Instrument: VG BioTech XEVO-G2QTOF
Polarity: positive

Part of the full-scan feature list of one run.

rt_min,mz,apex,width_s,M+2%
0.77,423.955,7.4e2,2,-
0.77,355.936,7.1e2,1,-
0.77,198.937,6.8e2,1,-
0.77,231.920,4.4e2,1,-
0.77,726.860,4.0e2,1,-
0.77,754.853,3.4e2,1,-
0.78,315.953,5.0e2,2,-
0.78,414.876,3.5e2,1,-
0.78,983.833,3.2e2,1,-
0.78,470.913,5.8e2,1,-
0.78,219.982,7.1e2,1,-
0.78,125.986,6.6e2,1,-
0.78,584.904,5.7e2,1,-
0.78,451.910,5.4e2,1,-
0.78,468.919,4.9e2,1,-
0.78,469.912,4.8e2,3,-
0.78,216.950,4.2e2,2,-
0.78,240.954,5.0e2,1,-
0.78,312.920,3.3e2,2,-
0.78,198.940,6.2e2,1,-
0.78,288.952,4.1e2,1,-
0.79,266.929,3.4e2,1,-
0.79,436.872,4.8e2,1,-
0.79,129.138,3.5e2,1,-
0.79,436.851,8.9e2,1,-
0.79,522.806,6.2e2,1,-
0.80,435.844,4.3e2,1,-
0.80,408.847,3.6e2,1,-
0.80,237.905,8.9e2,1,-
0.80,604.771,8.6e2,1,-
0.80,406.850,7.1e2,1,-
0.80,772.690,4.6e2,1,-
0.80,688.745,3.3e2,1,-
0.80,686.731,8.3e2,1,-
0.80,336.842,7.4e2,0,-
0.80,604.776,6.9e2,1,-
0.80,770.689,5.7e2,1,-
0.80,405.823,5.0e2,1,-
0.80,688.721,4.2e2,1,-
0.80,854.669,3.6e2,1,-
0.80,1024.553,3.5e2,1,-
0.80,574.755,9.0e2,1,-
0.80,491.789,4.5e2,1,-
0.80,576.743,3.3e2,1,-
0.80,291.848,8.0e2,1,-
0.80,492.784,6.1e2,1,-
0.81,910.589,7.8e2,1,-
0.81,826.637,7.5e2,1,-
0.81,994.554,7.0e2,1,-
0.81,1162.469,4.6e2,1,-
0.81,938.593,3.3e2,1,-
0.81,824.635,6.9e2,1,-
0.81,908.599,6.7e2,1,73
0.81,992.558,5.8e2,1,-
0.81,1077.518,5.5e2,1,37
0.81,1246.445,4.2e2,1,-
0.81,1063.492,3.8e2,1,-
0.81,895.591,3.2e2,0,-
0.81,1147.463,4.6e2,1,-
0.81,826.627,4.4e2,1,-
0.81,1105.491,4.2e2,1,-
0.81,293.845,4.0e2,1,-
0.81,936.565,3.3e2,1,-
0.81,741.687,3.3e2,1,-
0.81,376.808,9.0e2,1,-
0.81,1332.397,4.7e2,1,-
0.81,1022.523,4.4e2,1,-
0.81,1231.427,3.5e2,1,-
0.81,1190.447,3.3e2,1,-
0.81,1134.490,3.2e2,1,-
0.81,978.554,4.4e2,1,67
0.81,1104.474,3.3e2,1,-
0.82,1300.388,8.8e2,1,-
0.82,1089.494,8.4e2,1,-
0.82,798.607,4.3e2,1,-
0.82,1299.400,3.5e2,1,-
0.82,1468.344,3.2e2,0,-
0.82,1005.519,7.8e2,1,86
0.82,1173.449,6.2e2,1,52
0.82,1214.421,5.8e2,1,-
0.82,1217.422,5.3e2,2,-
0.82,1189.453,4.1e2,1,-
0.82,795.635,3.7e2,1,-
0.82,923.554,3.5e2,1,-
0.82,1004.523,3.4e2,1,-
0.82,1384.340,8.2e2,1,54
0.82,1130.462,7.1e2,1,-
0.82,1301.375,6.3e2,0,-
0.82,1258.403,4.8e2,1,-
0.82,1093.479,3.4e2,1,-
0.82,921.537,3.3e2,1,-
0.82,921.568,8.2e2,1,-
0.82,1089.477,7.5e2,1,-
0.82,1049.480,7.1e2,1,40
0.82,881.567,3.7e2,1,-
0.82,920.554,3.7e2,1,-
0.82,1341.373,3.5e2,1,-
0.82,376.810,8.6e2,1,-
0.82,1216.428,7.2e2,1,-
0.82,1384.365,5.6e2,1,-
0.82,882.571,5.5e2,1,-
0.82,1215.404,5.0e2,1,-
0.82,1176.439,4.4e2,1,-
0.82,1468.325,4.4e2,1,-
0.82,1257.402,3.8e2,2,-
0.82,1260.393,3.6e2,1,73
0.82,837.598,3.6e2,1,-
0.82,924.546,3.2e2,1,-
0.83,966.535,8.1e2,2,-
0.83,1218.413,6.3e2,1,-
0.83,1299.382,6.2e2,1,-
0.83,965.526,4.5e2,1,-
0.83,630.698,4.0e2,1,-
0.83,1004.508,3.6e2,2,-
0.83,800.600,3.6e2,2,-
0.83,1260.411,3.3e2,1,-
0.83,1135.430,3.2e2,1,-
0.83,636.650,3.2e2,1,-
0.83,1047.494,8.1e2,1,-
0.83,884.537,6.6e2,1,-
0.83,1050.501,4.9e2,2,-
0.83,1092.466,4.6e2,1,-
0.83,293.853,4.3e2,1,-
0.83,1302.361,3.8e2,1,-
0.83,716.603,7.5e2,1,-
0.83,968.512,5.6e2,1,-
0.83,1088.460,3.9e2,1,-
0.83,970.503,3.8e2,1,-
0.83,1344.342,3.2e2,1,-
0.83,718.620,8.9e2,1,-
0.83,634.653,8.1e2,1,-
0.83,1132.432,5.5e2,1,-
0.83,1052.484,4.7e2,1,-
0.83,603.766,4.5e2,1,-
0.83,1136.415,4.4e2,1,-
0.83,1054.473,3.5e2,1,-
0.83,210.883,7.6e2,3,-
0.83,634.644,6.8e2,1,-
0.83,1046.480,6.1e2,1,-
0.83,464.740,5.3e2,1,-
0.83,462.779,5.3e2,1,-
0.83,802.582,4.0e2,1,-
0.83,351.879,3.8e2,1,-
0.84,868.551,5.4e2,1,-
0.84,800.577,6.2e2,1,-
0.84,954.501,5.6e2,1,-
0.84,550.684,5.3e2,1,-
0.84,702.626,4.4e2,1,-
0.84,784.598,3.5e2,1,-
0.84,517.812,6.8e2,1,-
0.84,392.913,5.2e2,1,-
0.84,616.668,5.0e2,1,-
0.84,319.875,4.0e2,1,-
0.84,700.629,3.4e2,1,-
0.84,536.702,6.1e2,1,-
0.84,298.801,6.0e2,1,-
0.84,452.733,4.4e2,1,-
0.84,198.854,3.9e2,1,-
0.84,364.780,3.2e2,1,-
0.84,151.953,5.2e2,1,-
0.84,624.620,4.6e2,1,-
0.84,618.668,3.7e2,1,-
0.84,474.875,3.4e2,1,-
0.84,702.640,3.2e2,1,-
0.84,524.672,9.0e2,0,-
0.84,333.891,9.0e2,1,-
0.84,292.935,5.7e2,1,-
0.84,284.815,5.3e2,1,-
0.84,642.792,4.3e2,1,-
0.84,267.923,3.5e2,1,-
0.85,196.857,7.4e2,1,-
0.85,522.677,7.3e2,1,-
0.85,308.950,4.7e2,1,-
0.85,372.735,4.2e2,1,-
0.85,526.672,4.1e2,1,-
0.85,151.950,4.0e2,1,-
0.85,195.978,7.0e2,1,-
0.85,380.880,6.6e2,0,-
0.85,370.736,5.9e2,1,-
0.85,440.714,4.3e2,1,-
0.85,622.633,3.5e2,1,-
0.85,323.843,4.9e2,1,-
0.85,249.912,4.6e2,1,-
0.85,270.787,4.4e2,1,-
0.85,339.859,4.4e2,1,-
0.85,198.053,3.9e2,1,-
0.85,179.983,3.7e2,0,-
0.85,214.048,7.1e2,2,-
0.85,272.789,5.6e2,1,-
0.85,221.023,4.3e2,1,-
0.85,296.066,8.2e2,1,-
0.85,296.920,4.7e2,1,-
0.86,243.184,4.9e2,1,-
0.86,171.016,3.7e2,1,-
0.86,222.030,6.0e2,1,-
0.86,342.109,4.1e2,1,-
0.86,263.928,3.7e2,1,-
0.86,106.049,6.8e2,1,-
0.86,335.860,6.3e2,1,-
0.86,220.029,3.8e2,2,-
0.86,435.805,3.6e2,1,-
0.86,348.772,8.6e2,1,-
0.86,336.950,5.1e2,1,-
0.86,396.870,4.1e2,1,-
0.86,382.081,4.0e2,1,-
0.86,342.100,3.8e2,1,-
0.86,225.971,3.6e2,1,-
0.87,310.812,5.4e2,1,-
0.87,383.837,4.0e2,1,-
0.87,181.072,3.4e2,1,-
0.87,286.139,6.9e2,1,-
0.87,221.029,5.7e2,1,-
0.87,373.029,4.0e2,1,-
0.87,101.070,3.6e2,1,-
0.87,116.035,5.5e2,1,-
0.87,88.039,3.5e2,2,-
0.87,296.066,3.5e2,0,-
0.87,87.044,7.7e2,2,-
0.87,120.066,9.3e2,2,-
0.87,109.028,7.7e2,3,-
0.87,81.033,3.8e2,1,-
0.88,383.084,4.0e2,1,-
0.88,161.101,3.7e2,1,-
0.88,86.061,3.4e2,1,-
0.88,310.807,3.2e2,1,-
0.88,484.699,3.2e2,0,-
0.88,285.015,4.6e2,2,-
0.88,105.111,3.5e2,1,-
0.88,399.146,5.4e2,1,-
0.88,220.034,3.2e2,0,-
0.89,221.026,4.8e2,1,-
0.89,294.007,3.2e2,1,-
0.89,357.254,4.6e2,1,-
0.90,247.058,6.9e2,2,-
0.90,158.962,6.0e2,1,-
0.90,118.086,6.5e2,2,-
0.90,113.000,3.2e2,2,-
0.90,324.014,6.3e2,1,-
0.90,173.022,3.5e2,2,-
0.90,258.107,3.3e2,1,-
0.90,215.971,3.2e2,2,-
0.91,233.984,6.4e2,1,-
0.91,130.968,4.8e2,2,-
0.91,305.967,7.6e2,2,-
0.91,158.964,5.0e2,1,-
0.91,323.981,3.7e2,2,-
0.92,158.960,5.1e2,3,-
0.92,353.084,4.1e2,2,-
0.92,128.950,4.3e2,2,-
0.92,98.984,9.3e2,6,-
0.92,130.965,4.6e2,3,-
0.92,204.085,4.1e2,1,-
0.92,353.090,3.9e2,1,-
0.93,517.008,5.9e2,1,-
0.93,335.977,4.5e2,1,-
0.93,233.981,4.0e2,3,-
0.93,433.021,3.3e2,1,-
0.93,293.063,5.3e2,3,-
0.93,397.037,3.9e2,1,-
0.93,228.045,3.8e2,1,-
0.93,247.060,4.9e2,1,-
0.93,432.172,3.6e2,1,-
0.93,307.083,6.9e2,1,-
0.93,265.023,3.6e2,1,-
0.93,837.119,3.4e2,1,-
0.94,265.011,6.8e2,1,-
0.94,494.014,4.7e2,1,-
0.94,289.095,3.5e2,1,-
0.94,120.065,3.4e2,1,-
0.94,265.015,6.9e2,2,-
0.94,723.195,5.8e2,1,-
0.94,805.190,3.7e2,1,-
0.94,836.127,6.1e2,1,-
0.94,228.049,5.1e2,2,-
0.94,166.084,3.3e2,1,-
0.94,558.090,8.1e2,1,-
0.94,343.118,6.8e2,1,-
0.94,476.156,5.9e2,1,-
0.94,231.028,4.6e2,3,-
0.94,486.036,4.5e2,1,-
0.94,128.042,4.5e2,1,-
0.94,333.080,3.4e2,1,-
0.94,613.172,3.2e2,1,-
0.94,204.087,7.0e2,2,-
0.94,99.044,6.7e2,3,-
0.94,279.048,6.6e2,3,-
0.94,106.049,4.2e2,1,-
0.94,448.166,3.6e2,2,-
0.94,228.056,3.6e2,1,-
0.94,128.041,3.5e2,2,-
0.94,187.000,3.3e2,1,-
0.95,837.135,8.9e2,3,-
0.95,414.043,7.0e2,2,-
0.95,95.049,6.2e2,2,-
0.95,306.004,8.4e2,4,-
0.95,225.016,6.4e2,3,-
0.95,131.033,4.9e2,3,-
0.95,613.161,4.8e2,2,-
0.95,271.081,4.8e2,2,-
0.95,405.017,3.8e2,1,-
0.95,190.105,3.6e2,1,-
0.95,414.047,7.9e2,3,-
0.95,294.004,7.2e2,2,-
0.95,351.070,4.5e2,2,-
0.95,150.073,4.2e2,1,-
0.95,223.063,3.8e2,1,-
0.95,335.976,3.8e2,1,-
0.95,133.050,3.7e2,2,-
0.95,109.028,8.0e2,3,-
0.95,525.168,4.7e2,1,-
0.95,219.027,3.7e2,3,-
0.95,836.130,6.7e2,1,-
0.95,441.100,5.5e2,1,-
0.95,335.071,4.9e2,1,-
0.95,370.084,4.8e2,1,-
0.95,309.098,4.7e2,1,-
0.95,171.025,4.3e2,1,-
0.95,783.214,3.7e2,1,-
0.95,494.007,3.6e2,2,-
0.95,174.040,3.5e2,3,-
0.95,121.029,3.2e2,2,-
0.95,837.125,6.8e2,2,-
0.95,541.141,6.6e2,2,-
0.95,264.021,6.1e2,3,-
0.95,190.108,5.4e2,1,-
0.95,120.066,3.8e2,1,-
0.96,187.107,7.2e2,1,-
0.96,277.102,5.3e2,1,-
0.96,739.145,5.3e2,1,-
0.96,171.028,5.2e2,4,-
0.96,354.109,4.8e2,2,-
0.96,544.137,3.8e2,2,-
0.96,805.167,3.5e2,0,-
0.96,230.989,3.2e2,2,-
0.96,490.170,7.7e2,1,-
0.96,289.092,6.9e2,1,-
0.96,384.079,6.2e2,1,-
0.96,265.020,5.8e2,1,-
0.96,175.024,5.4e2,3,-
0.96,576.088,5.1e2,1,-
0.96,128.071,5.0e2,2,-
0.96,370.081,4.9e2,1,-
0.96,160.093,4.7e2,1,-
0.96,102.091,4.1e2,2,-
0.96,490.188,3.8e2,1,-
0.96,241.154,3.6e2,1,-
0.96,162.023,3.5e2,1,-
0.96,293.998,3.3e2,1,-
0.96,95.013,7.7e2,3,-
0.96,405.009,5.9e2,1,-
0.96,160.098,5.6e2,3,-
0.96,219.098,3.8e2,3,-
0.96,175.108,3.5e2,3,-
0.96,186.112,9.3e2,2,-
0.96,128.106,6.9e2,2,-
0.96,335.076,5.8e2,2,-
0.96,198.149,5.3e2,3,-
0.96,95.049,3.4e2,1,-
0.97,310.088,6.5e2,3,-
0.97,517.001,4.1e2,3,-
0.97,463.066,7.2e2,2,-
0.97,738.167,5.1e2,1,-
0.97,128.042,3.5e2,1,-
0.97,332.564,3.3e2,1,-
0.97,495.015,7.5e2,4,-
0.97,305.999,5.2e2,1,-
0.97,335.070,4.8e2,1,-
0.97,368.006,4.8e2,2,-
0.97,531.061,3.4e2,1,-
0.97,89.022,3.3e2,2,-
0.98,233.059,8.0e2,1,-
0.98,157.026,5.9e2,2,-
0.98,494.018,3.6e2,1,-
0.98,739.159,3.6e2,1,-
0.98,324.017,5.2e2,1,-
0.98,517.012,3.3e2,2,-
0.98,109.030,3.2e2,1,-
0.98,101.023,5.6e2,3,-
0.98,161.044,5.4e2,4,-
0.98,186.110,5.2e2,1,-
0.98,150.076,4.7e2,2,-
0.98,322.970,4.4e2,1,-
0.98,219.968,4.2e2,2,-
0.98,393.985,3.3e2,1,-
0.98,69.034,5.0e2,0,-
0.98,162.022,4.5e2,1,-
0.99,233.061,6.5e2,1,-
0.99,186.114,5.0e2,2,-
0.99,119.090,4.0e2,2,-
0.99,356.156,6.7e2,2,-
0.99,139.042,3.7e2,1,-
0.99,279.050,3.6e2,1,-
0.99,264.024,3.4e2,1,-
0.99,346.047,5.0e2,2,-
0.99,321.961,6.7e2,3,-
1.00,152.059,4.7e2,1,-
1.00,664.121,5.4e2,1,-
1.00,111.045,4.3e2,1,-
1.00,307.081,6.4e2,1,-
1.00,256.081,5.2e2,3,-
